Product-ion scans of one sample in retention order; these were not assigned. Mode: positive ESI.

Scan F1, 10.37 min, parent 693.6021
690.5676 4,
691.5870 2,
693.6018 100

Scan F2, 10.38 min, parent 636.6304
350.3417 4,
352.3570 100,
353.3597 28,
633.4557 10,
634.4562 6

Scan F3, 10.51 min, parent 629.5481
345.2750 23,
346.2818 8,
587.4976 4,
629.5474 100

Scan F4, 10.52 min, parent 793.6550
793.5359 2,
793.6534 100

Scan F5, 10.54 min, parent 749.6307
749.4995 2,
749.6270 100

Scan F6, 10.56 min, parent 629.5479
303.2305 1,
345.2755 15,
346.2774 5,
350.3408 1,
587.4998 3,
588.5071 1,
629.5477 100

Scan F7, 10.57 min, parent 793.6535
791.6356 1,
793.6544 100

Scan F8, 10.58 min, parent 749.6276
749.5063 2,
749.6281 100

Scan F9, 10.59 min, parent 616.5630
329.2983 11,
332.2911 77,
333.2975 7,
334.3115 8,
338.3430 5,
616.5644 100

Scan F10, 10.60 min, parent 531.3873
529.3738 5,
531.3862 100

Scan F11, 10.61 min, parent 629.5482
345.2760 18,
346.2782 5,
587.4940 3,
588.5068 1,
614.8466 1,
629.5479 100

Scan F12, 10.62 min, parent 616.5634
329.2999 4,
332.2929 65,
333.2959 16,
334.3087 8,
616.5657 100

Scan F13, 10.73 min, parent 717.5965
433.3250 5,
434.3374 4,
463.3768 4,
561.4874 4,
717.6032 100

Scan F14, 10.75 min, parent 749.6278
465.3629 1,
746.6422 1,
749.6271 100

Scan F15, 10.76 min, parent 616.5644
181.0809 3,
237.1107 2,
310.3074 2,
332.2910 56,
333.2964 17,
334.3047 3,
616.5621 100

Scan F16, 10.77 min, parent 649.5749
646.6050 8,
647.4398 2,
649.5746 100

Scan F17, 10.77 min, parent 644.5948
358.3103 4,
360.3221 7,
642.5623 3,
644.5958 100

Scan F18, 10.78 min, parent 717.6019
432.3495 1,
433.3293 6,
449.3845 2,
463.3773 2,
464.3759 2,
505.4303 4,
506.4371 1,
519.4380 3,
715.5875 3,
717.6009 100

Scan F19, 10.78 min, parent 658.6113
329.1589 6,
374.3403 54,
375.3451 15,
656.5972 8,
658.6111 100

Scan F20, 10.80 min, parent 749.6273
746.6450 2,
749.6271 100

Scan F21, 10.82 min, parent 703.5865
419.3124 14,
420.3185 7,
463.3838 3,
703.5867 100

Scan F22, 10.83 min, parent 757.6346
303.2317 5,
473.3626 15,
474.3633 5,
587.5020 25,
588.4954 7,
757.6346 100

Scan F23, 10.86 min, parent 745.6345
197.0764 5,
311.3039 7,
421.3317 4,
465.3544 4,
475.3825 5,
547.4678 8,
561.4881 5,
589.5270 5,
743.6141 38,
745.6317 100

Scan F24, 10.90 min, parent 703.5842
405.2966 1,
419.3116 14,
420.3146 4,
449.3591 2,
450.3600 1,
463.3774 2,
477.3951 4,
491.4095 2,
703.5847 100

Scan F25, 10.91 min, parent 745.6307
311.1499 3,
421.3227 3,
461.3669 8,
547.4698 6,
561.4963 5,
562.4933 3,
589.5063 5,
743.6199 28,
745.6321 100

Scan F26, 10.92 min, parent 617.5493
282.2712 5,
308.2951 7,
332.2884 7,
338.3415 11,
355.3710 7,
369.2054 5,
617.5505 100

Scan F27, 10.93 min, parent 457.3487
455.3345 6,
457.3479 100

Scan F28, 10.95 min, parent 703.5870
419.3127 13,
420.3172 5,
449.3574 3,
463.3754 1,
477.3905 3,
491.4028 2,
505.4224 2,
701.6096 2,
703.5866 100

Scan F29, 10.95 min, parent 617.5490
265.2541 4,
282.2825 4,
308.2927 4,
321.3146 4,
332.2924 7,
338.3440 4,
347.2849 3,
615.4325 3,
615.5073 3,
617.5493 100

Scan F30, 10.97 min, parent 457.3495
455.3388 5,
457.3486 100

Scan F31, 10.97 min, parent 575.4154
573.3898 5,
575.4130 100

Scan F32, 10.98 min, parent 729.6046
407.3220 3,
447.3490 4,
461.3573 10,
475.3705 5,
686.4280 4,
729.6022 100

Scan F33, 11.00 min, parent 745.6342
421.3277 9,
461.3575 7,
547.4717 6,
548.4736 4,
561.4860 8,
589.5163 6,
601.5221 3,
743.5386 3,
743.6179 45,
745.6333 100

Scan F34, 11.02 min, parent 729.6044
237.1091 3,
295.1573 3,
323.1424 3,
461.3602 7,
475.3705 7,
476.3965 3,
686.4388 3,
727.6204 3,
729.6033 100

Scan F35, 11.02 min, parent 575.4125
195.1048 4,
197.0761 5,
573.3253 3,
575.4139 100

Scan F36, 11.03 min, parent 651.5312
207.0926 5,
293.1400 3,
313.2108 69,
314.2136 13,
315.2178 3,
364.3600 3,
649.3597 4,
649.4528 35,
649.5748 4,
651.5319 100

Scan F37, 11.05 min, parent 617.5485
253.1371 1,
293.1664 1,
332.2886 1,
333.2729 1,
347.2923 2,
413.9778 1,
540.0067 1,
575.5313 1,
615.5771 1,
617.5487 100

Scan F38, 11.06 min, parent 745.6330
216.9216 4,
226.9515 8,
461.3538 6,
489.3992 4,
547.4734 10,
561.4877 7,
589.5164 5,
601.5240 5,
743.6158 41,
745.6329 100

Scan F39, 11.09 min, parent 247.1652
148.0848 100,
149.0866 10,
165.1101 28,
166.1158 4,
167.9917 16,
178.0989 4,
189.1091 10,
206.1384 8

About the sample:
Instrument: maXis
Preparation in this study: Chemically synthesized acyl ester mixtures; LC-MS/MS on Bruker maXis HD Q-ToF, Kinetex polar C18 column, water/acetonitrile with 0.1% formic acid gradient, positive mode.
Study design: Synthetic mixtures of acyl esters were made by esterification with fatty acids of different chain lengths and analysed by LC-MS/MS to create reference MS/MS spectra. These spectra support reverse metabolomics searches of public data. No biological comparison is designed.
Material: synthetic acyl ester mixture with fatty acid C18:0
Method: LC-MS/MS, maXis Q-ToF, positive mode
Run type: standard
Dataset: Synthetic mixtures of acyl esters
